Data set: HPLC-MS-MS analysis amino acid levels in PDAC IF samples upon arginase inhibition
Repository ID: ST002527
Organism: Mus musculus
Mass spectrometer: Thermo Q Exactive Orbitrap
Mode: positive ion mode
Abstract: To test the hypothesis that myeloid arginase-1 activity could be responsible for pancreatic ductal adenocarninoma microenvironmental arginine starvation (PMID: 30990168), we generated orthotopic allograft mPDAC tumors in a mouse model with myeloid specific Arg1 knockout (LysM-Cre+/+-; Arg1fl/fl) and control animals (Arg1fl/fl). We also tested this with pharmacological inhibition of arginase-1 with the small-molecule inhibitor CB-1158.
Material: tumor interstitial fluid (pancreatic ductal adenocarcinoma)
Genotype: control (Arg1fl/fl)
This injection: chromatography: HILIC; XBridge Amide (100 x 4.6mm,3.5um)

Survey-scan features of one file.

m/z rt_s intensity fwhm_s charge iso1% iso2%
263.139 416 6.3e4 9 - - -
209.987 416 5.7e4 11 - - -
156.984 416 4.9e4 11 - - -
200.006 416 4.8e4 25 - - -
344.227 416 3.3e4 6 - - -
228.232 416 2.9e4 21 - - -
198.010 418 1.2e5 12 - - -
218.082 418 6.8e4 6 - - -
181.053 418 4.8e4 8 - - -
211.984 418 4.3e4 9 - - -
140.070 418 3.2e4 16 - - -
194.009 418 2.7e4 11 - - -
113.107 419 3.2e5 25 1 6 -
244.154 419 2.2e5 11 - - -
358.206 419 8.4e4 9 - - -
150.106 421 4.8e4 6 - - -
173.165 421 3.4e4 9 - - -
144.138 421 2.6e4 8 - - -
151.116 422 4.7e5 14 1 7 -
116.107 422 2.3e5 11 - - -
411.117 422 5.9e4 8 - - -
259.103 422 4.6e4 8 - - -
271.074 422 4.5e4 9 - - -
225.196 422 4.1e4 11 - - -
112.050 424 5.6e5 15 1 5 -
228.098 424 2.5e5 9 1 9 -
314.180 424 7.2e4 8 - - -
155.118 424 3.9e4 16 - - -
387.213 424 3.1e4 23 - - -
216.098 424 2.4e4 11 - - -
338.049 425 2.6e5 12 - - -
340.046 425 1.8e5 12 - - -
336.052 425 1.6e5 12 - - -
285.046 425 8.3e4 12 - - -
342.043 425 6.8e4 12 - - -
283.049 425 6.2e4 12 - - -
339.047 425 3.0e4 8 - - -
310.131 425 2.7e4 8 - - -
179.040 427 2.0e5 12 - - -
177.043 427 2.0e5 12 - - -
